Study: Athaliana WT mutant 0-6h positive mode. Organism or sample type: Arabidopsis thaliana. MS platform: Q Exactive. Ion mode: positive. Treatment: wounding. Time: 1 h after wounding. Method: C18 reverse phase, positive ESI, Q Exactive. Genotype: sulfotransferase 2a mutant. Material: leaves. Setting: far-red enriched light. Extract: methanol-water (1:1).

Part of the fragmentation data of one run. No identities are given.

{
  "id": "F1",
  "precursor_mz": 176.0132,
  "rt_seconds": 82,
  "mz_values": [60.9871, 78.9976, 81.0010, 96.0813, 97.0081, 106.9923, 125.0027, 130.0169, 158.0029, 176.0134],
  "intensity_values": [4, 31, 6, 3, 100, 38, 95, 3, 25, 15]
}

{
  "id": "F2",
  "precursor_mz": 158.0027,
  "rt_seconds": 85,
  "mz_values": [54.9476, 60.9871, 70.9424, 78.9976, 88.9529, 97.0081, 106.9923, 111.9687, 125.0027, 129.9790],
  "intensity_values": [13, 4, 14, 30, 7, 100, 26, 25, 76, 11]
}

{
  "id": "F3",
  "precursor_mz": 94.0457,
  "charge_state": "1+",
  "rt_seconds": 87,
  "mz_values": [56.9655, 62.0245, 67.0298, 71.0297, 80.0350, 82.0144],
  "intensity_values": [1, 20, 6, 100, 5, 1]
}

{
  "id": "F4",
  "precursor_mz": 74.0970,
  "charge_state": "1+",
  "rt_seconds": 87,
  "mz_values": [56.0502, 57.0342, 57.0706, 67.9197, 74.0971],
  "intensity_values": [43, 11, 8, 1, 100]
}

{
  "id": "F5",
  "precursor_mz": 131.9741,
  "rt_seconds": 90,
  "mz_values": [60.9872, 61.0113, 68.0502, 72.9377, 78.9976, 80.9932, 90.9038, 97.0080, 99.0037, 122.0194],
  "intensity_values": [15, 47, 6, 6, 19, 4, 6, 39, 63, 100]
}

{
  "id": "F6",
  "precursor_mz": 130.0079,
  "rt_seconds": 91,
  "mz_values": [60.9871, 78.9976, 84.0449, 84.0813, 88.9531, 88.9908, 97.0081, 102.0223, 107.0012, 120.0238],
  "intensity_values": [10, 19, 3, 3, 7, 3, 100, 3, 4, 15]
}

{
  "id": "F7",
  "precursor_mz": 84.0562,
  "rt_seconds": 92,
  "mz_values": [56.0502, 67.0297, 67.0549, 84.0562],
  "intensity_values": [24, 1, 1, 100]
}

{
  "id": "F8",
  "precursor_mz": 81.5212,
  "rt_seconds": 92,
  "mz_values": [56.9655, 74.0049, 79.0548],
  "intensity_values": [100, 4, 16]
}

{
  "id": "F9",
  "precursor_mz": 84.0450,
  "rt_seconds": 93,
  "mz_values": [53.0030, 56.0502, 67.0549, 84.0450],
  "intensity_values": [1, 21, 1, 100]
}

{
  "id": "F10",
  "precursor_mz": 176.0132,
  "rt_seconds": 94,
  "mz_values": [60.9872, 63.0028, 78.9976, 81.0010, 84.9602, 97.0080, 106.9923, 125.0027, 158.0029, 176.0133],
  "intensity_values": [7, 4, 39, 6, 3, 100, 37, 94, 25, 15]
}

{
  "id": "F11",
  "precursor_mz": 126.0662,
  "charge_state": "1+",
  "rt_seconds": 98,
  "mz_values": [56.9655, 71.9525, 84.0562, 84.9602, 102.9707, 120.9811],
  "intensity_values": [17, 2, 2, 100, 13, 2]
}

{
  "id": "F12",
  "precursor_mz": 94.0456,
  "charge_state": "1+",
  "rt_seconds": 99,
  "mz_values": [62.0245, 67.0297, 68.0251, 71.0297, 80.0349, 82.0143, 86.0823],
  "intensity_values": [20, 7, 1, 100, 7, 2, 1]
}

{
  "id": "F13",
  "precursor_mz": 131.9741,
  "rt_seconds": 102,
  "mz_values": [60.9871, 61.0113, 68.0500, 72.9378, 78.9976, 80.9933, 90.9037, 97.0080, 99.0037, 122.0194],
  "intensity_values": [14, 41, 7, 7, 19, 7, 8, 38, 69, 100]
}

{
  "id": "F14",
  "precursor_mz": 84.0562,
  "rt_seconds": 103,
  "mz_values": [56.0502, 67.0297, 67.0550, 84.0562],
  "intensity_values": [24, 1, 1, 100]
}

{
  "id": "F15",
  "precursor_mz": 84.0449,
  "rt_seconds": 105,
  "mz_values": [56.0502, 67.0298, 84.0450],
  "intensity_values": [20, 1, 100]
}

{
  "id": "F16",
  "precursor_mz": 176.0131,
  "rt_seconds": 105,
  "mz_values": [60.9871, 62.9906, 78.9976, 81.0010, 96.0812, 97.0080, 106.9923, 125.0027, 158.0029, 176.0134],
  "intensity_values": [5, 3, 34, 5, 3, 100, 34, 93, 26, 12]
}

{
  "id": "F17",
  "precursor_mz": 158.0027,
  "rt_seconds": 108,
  "mz_values": [54.9476, 60.9871, 70.9424, 78.9976, 88.9528, 97.0081, 106.9923, 111.9687, 125.0027, 129.9791],
  "intensity_values": [12, 4, 15, 29, 6, 100, 28, 25, 83, 11]
}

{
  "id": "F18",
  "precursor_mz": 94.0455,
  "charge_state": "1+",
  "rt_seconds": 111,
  "mz_values": [56.9655, 62.0245, 67.0297, 71.0297, 80.0350, 82.0143],
  "intensity_values": [1, 19, 5, 100, 5, 2]
}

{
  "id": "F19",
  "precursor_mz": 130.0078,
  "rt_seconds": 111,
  "mz_values": [60.9871, 74.0243, 78.9976, 84.0449, 88.9531, 88.9908, 97.0081, 102.0222, 107.0012, 120.0238],
  "intensity_values": [9, 2, 19, 3, 6, 2, 100, 3, 5, 16]
}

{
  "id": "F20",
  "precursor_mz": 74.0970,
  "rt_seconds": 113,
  "mz_values": [56.0502, 57.0342, 57.0706, 58.0658, 74.0971],
  "intensity_values": [44, 11, 8, 1, 100]
}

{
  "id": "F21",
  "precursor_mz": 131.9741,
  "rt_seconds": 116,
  "mz_values": [60.9872, 61.0113, 68.0501, 72.9377, 78.9976, 80.9932, 90.9037, 97.0080, 99.0037, 122.0194],
  "intensity_values": [12, 41, 5, 6, 19, 7, 7, 39, 73, 100]
}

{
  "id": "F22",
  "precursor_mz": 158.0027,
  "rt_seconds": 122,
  "mz_values": [54.9476, 60.9871, 70.9424, 78.9976, 88.9528, 97.0081, 106.9923, 111.9686, 125.0027, 129.9790],
  "intensity_values": [11, 5, 15, 30, 5, 100, 27, 25, 83, 9]
}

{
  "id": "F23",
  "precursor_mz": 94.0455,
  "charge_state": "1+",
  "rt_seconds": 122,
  "mz_values": [62.0245, 67.0297, 71.0297, 80.0348, 82.0142],
  "intensity_values": [21, 5, 100, 5, 1]
}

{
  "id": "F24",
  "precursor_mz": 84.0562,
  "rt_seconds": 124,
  "mz_values": [56.0502, 67.0548, 84.0562],
  "intensity_values": [21, 1, 100]
}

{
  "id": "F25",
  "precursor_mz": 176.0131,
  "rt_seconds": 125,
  "mz_values": [60.9872, 62.9907, 78.9977, 81.0011, 97.0081, 106.9923, 125.0028, 130.0169, 158.0030, 176.0134],
  "intensity_values": [5, 3, 34, 6, 100, 36, 89, 3, 23, 13]
}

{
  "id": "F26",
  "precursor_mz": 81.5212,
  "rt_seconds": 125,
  "mz_values": [56.9655, 58.5054, 67.5105, 68.6897, 73.8636, 79.0549],
  "intensity_values": [100, 11, 38, 5, 5, 15]
}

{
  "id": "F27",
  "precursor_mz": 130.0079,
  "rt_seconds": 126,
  "mz_values": [60.9584, 60.9872, 78.9976, 84.0813, 88.9531, 88.9908, 97.0081, 102.0223, 107.0012, 120.0238],
  "intensity_values": [2, 8, 21, 2, 7, 3, 100, 3, 5, 14]
}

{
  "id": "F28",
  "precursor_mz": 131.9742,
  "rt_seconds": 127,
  "mz_values": [60.9872, 61.0113, 68.0501, 72.9378, 78.9976, 80.9933, 90.9037, 97.0080, 99.0037, 122.0195],
  "intensity_values": [15, 43, 5, 5, 18, 6, 7, 39, 73, 100]
}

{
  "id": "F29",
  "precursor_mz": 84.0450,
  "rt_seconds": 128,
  "mz_values": [56.0502, 84.0450],
  "intensity_values": [24, 100]
}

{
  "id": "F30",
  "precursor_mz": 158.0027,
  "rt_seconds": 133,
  "mz_values": [54.9476, 60.9871, 70.9424, 78.9976, 88.9528, 97.0080, 106.9923, 111.9686, 125.0027, 129.9790],
  "intensity_values": [11, 3, 15, 30, 7, 100, 29, 26, 84, 10]
}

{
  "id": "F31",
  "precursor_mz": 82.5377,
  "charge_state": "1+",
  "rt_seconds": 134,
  "mz_values": [55.0549, 56.0501, 62.0245, 71.0297, 76.9928, 80.0350],
  "intensity_values": [3, 2, 16, 100, 1, 7]
}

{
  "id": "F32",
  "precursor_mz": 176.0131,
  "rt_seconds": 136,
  "mz_values": [60.9871, 78.9976, 81.0009, 96.0812, 97.0080, 106.9923, 125.0027, 130.0169, 158.0029, 176.0134],
  "intensity_values": [6, 34, 5, 3, 100, 35, 93, 3, 23, 13]
}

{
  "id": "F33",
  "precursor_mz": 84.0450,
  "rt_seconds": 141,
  "mz_values": [56.0502, 84.0450],
  "intensity_values": [19, 100]
}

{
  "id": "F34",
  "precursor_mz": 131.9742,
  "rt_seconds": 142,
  "mz_values": [60.9871, 61.0113, 68.0502, 72.9378, 78.9976, 80.9933, 90.9038, 97.0081, 99.0037, 122.0194],
  "intensity_values": [13, 43, 5, 5, 18, 5, 7, 42, 69, 100]
}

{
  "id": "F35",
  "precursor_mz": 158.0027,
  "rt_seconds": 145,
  "mz_values": [54.9476, 60.9871, 70.9424, 78.9976, 88.9528, 97.0080, 106.9922, 111.9686, 125.0027, 129.9790],
  "intensity_values": [10, 4, 12, 26, 6, 100, 28, 22, 80, 8]
}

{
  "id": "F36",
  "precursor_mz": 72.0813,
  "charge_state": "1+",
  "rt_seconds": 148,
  "mz_values": [53.0392, 55.0185, 55.0549, 56.0502, 57.0580, 72.0814],
  "intensity_values": [1, 4, 38, 1, 10, 100]
}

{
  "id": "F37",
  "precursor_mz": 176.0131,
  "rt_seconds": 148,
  "mz_values": [60.9871, 63.0028, 78.9976, 81.0010, 88.9531, 97.0081, 106.9923, 125.0027, 158.0029, 176.0134],
  "intensity_values": [4, 3, 36, 6, 2, 100, 36, 94, 23, 14]
}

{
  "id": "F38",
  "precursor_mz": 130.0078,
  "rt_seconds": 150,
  "mz_values": [60.9871, 68.9527, 78.9976, 84.0449, 88.9531, 88.9907, 97.0081, 102.0222, 107.0010, 120.0238],
  "intensity_values": [10, 3, 19, 2, 6, 2, 100, 3, 3, 15]
}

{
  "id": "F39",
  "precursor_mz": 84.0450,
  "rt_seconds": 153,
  "mz_values": [53.0029, 56.0502, 84.0450],
  "intensity_values": [1, 20, 100]
}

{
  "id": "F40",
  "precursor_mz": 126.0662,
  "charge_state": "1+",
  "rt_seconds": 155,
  "mz_values": [56.9655, 71.9525, 84.0562, 84.9603, 102.9706, 120.9810],
  "intensity_values": [20, 3, 2, 100, 14, 3]
}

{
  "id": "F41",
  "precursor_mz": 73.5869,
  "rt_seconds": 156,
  "mz_values": [51.0580, 55.0549, 56.0502, 57.0342, 58.0658, 65.0736, 67.0550, 68.0501, 70.0658, 72.0814],
  "intensity_values": [50, 13, 13, 1, 27, 1, 3, 3, 9, 100]
}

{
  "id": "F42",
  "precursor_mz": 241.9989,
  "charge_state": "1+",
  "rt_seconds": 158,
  "mz_values": [84.9602, 116.9885, 134.9989, 144.9832, 153.0095, 162.9938, 172.9781, 190.9887, 200.9730, 218.9836],
  "intensity_values": [5, 14, 53, 11, 18, 61, 8, 46, 26, 100]
}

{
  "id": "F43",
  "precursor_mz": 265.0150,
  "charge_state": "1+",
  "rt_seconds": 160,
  "mz_values": [98.9781, 116.9885, 134.9989, 144.9832, 153.0094, 162.9937, 172.9781, 190.9887, 200.9729, 218.9836],
  "intensity_values": [6, 17, 45, 11, 10, 52, 8, 43, 23, 100]
}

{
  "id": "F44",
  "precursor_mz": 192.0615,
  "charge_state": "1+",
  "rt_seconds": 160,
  "mz_values": [68.9828, 82.0143, 86.9932, 100.0248, 105.0036, 110.0090, 118.0351, 128.0194, 132.9028, 146.0298],
  "intensity_values": [27, 19, 37, 42, 25, 16, 7, 100, 9, 15]
}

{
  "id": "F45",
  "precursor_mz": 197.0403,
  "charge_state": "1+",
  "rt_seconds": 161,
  "mz_values": [68.9828, 82.0144, 86.9932, 100.0248, 105.0037, 110.0090, 118.0352, 128.0195, 146.0298, 179.1066],
  "intensity_values": [22, 16, 31, 37, 28, 9, 9, 100, 15, 3]
}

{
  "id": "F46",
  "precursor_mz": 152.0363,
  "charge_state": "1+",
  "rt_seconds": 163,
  "mz_values": [69.9836, 70.9803, 84.0119, 88.9908, 102.0223, 107.0011, 112.0066, 120.0326, 130.0169, 148.0273],
  "intensity_values": [4, 100, 65, 51, 42, 12, 33, 3, 77, 3]
}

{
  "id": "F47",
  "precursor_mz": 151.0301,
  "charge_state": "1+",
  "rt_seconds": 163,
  "mz_values": [68.9828, 69.9836, 83.0152, 86.9932, 87.9940, 101.0256, 106.0044, 111.0097, 128.0194, 129.0200],
  "intensity_values": [35, 100, 65, 26, 68, 54, 20, 35, 18, 83]
}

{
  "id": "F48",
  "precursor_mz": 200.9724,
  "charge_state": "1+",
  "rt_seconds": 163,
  "mz_values": [56.9655, 84.9602, 102.9706, 131.9969, 134.9989, 153.0094, 162.9938, 183.0078, 190.9887, 200.9730],
  "intensity_values": [21, 100, 14, 7, 30, 11, 30, 8, 17, 9]
}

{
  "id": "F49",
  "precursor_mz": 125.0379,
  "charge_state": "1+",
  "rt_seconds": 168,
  "mz_values": [56.9655, 60.9584, 70.9803, 84.0120, 88.9531, 88.9908, 102.0223, 106.9633, 107.0012, 120.0327],
  "intensity_values": [11, 23, 6, 13, 100, 8, 60, 8, 7, 17]
}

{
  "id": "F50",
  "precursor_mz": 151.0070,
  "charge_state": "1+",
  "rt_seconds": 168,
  "mz_values": [68.9828, 69.9836, 82.0144, 83.0152, 86.9933, 87.9941, 101.0256, 106.0044, 111.0098, 129.0200],
  "intensity_values": [36, 100, 19, 68, 24, 66, 53, 18, 36, 74]
}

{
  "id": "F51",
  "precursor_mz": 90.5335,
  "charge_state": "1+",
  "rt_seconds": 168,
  "mz_values": [56.9655, 70.0133, 79.0184],
  "intensity_values": [100, 6, 6]
}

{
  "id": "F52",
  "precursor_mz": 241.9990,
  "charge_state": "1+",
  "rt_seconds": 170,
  "mz_values": [98.9782, 116.9886, 126.9728, 134.9990, 144.9833, 162.9938, 172.9782, 190.9888, 200.9730, 218.9836],
  "intensity_values": [31, 31, 17, 18, 27, 29, 17, 31, 34, 100]
}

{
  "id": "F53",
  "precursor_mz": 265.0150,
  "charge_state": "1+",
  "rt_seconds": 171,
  "mz_values": [98.9782, 116.9886, 126.9728, 134.9990, 144.9833, 162.9938, 172.9782, 190.9888, 200.9731, 218.9837],
  "intensity_values": [12, 27, 5, 32, 18, 43, 11, 40, 26, 100]
}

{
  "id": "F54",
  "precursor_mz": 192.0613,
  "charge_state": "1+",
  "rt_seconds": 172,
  "mz_values": [68.9828, 82.0143, 86.9932, 100.0248, 105.0036, 110.0090, 118.0351, 128.0194, 132.9028, 146.0298],
  "intensity_values": [39, 26, 35, 36, 18, 22, 5, 100, 7, 10]
}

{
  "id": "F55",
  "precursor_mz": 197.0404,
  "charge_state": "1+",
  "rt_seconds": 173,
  "mz_values": [68.9828, 82.0144, 86.9933, 100.0248, 105.0036, 110.0090, 118.0351, 128.0195, 146.0298, 151.0355],
  "intensity_values": [34, 25, 33, 33, 15, 21, 5, 100, 10, 2]
}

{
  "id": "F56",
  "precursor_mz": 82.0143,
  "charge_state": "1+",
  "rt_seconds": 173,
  "mz_values": [56.9655, 62.0245, 71.0297, 80.0349, 82.0143],
  "intensity_values": [14, 37, 100, 4, 7]
}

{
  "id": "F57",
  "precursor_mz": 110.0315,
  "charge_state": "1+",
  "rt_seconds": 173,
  "mz_values": [56.9655, 68.9828, 82.0144, 86.9933, 87.0158, 100.0248, 105.0036],
  "intensity_values": [3, 100, 32, 59, 1, 24, 17]
}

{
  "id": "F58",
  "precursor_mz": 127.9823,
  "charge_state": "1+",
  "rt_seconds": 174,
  "mz_values": [54.9720, 68.9828, 82.0143, 86.9562, 86.9644, 86.9933, 100.0247, 105.0036, 110.0090, 118.0352],
  "intensity_values": [1, 100, 54, 3, 2, 68, 49, 22, 21, 6]
}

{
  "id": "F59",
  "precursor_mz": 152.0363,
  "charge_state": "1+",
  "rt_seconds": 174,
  "mz_values": [69.9837, 70.9804, 84.0119, 88.9908, 102.0223, 107.0012, 112.0066, 120.0326, 130.0170, 148.0274],
  "intensity_values": [4, 100, 71, 74, 57, 18, 44, 5, 98, 6]
}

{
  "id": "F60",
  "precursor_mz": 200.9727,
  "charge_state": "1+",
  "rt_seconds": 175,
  "mz_values": [56.9655, 84.9603, 102.9706, 116.9886, 134.9990, 153.0095, 162.9938, 183.0078, 190.9888, 200.9730],
  "intensity_values": [23, 100, 17, 11, 52, 19, 51, 10, 25, 13]
}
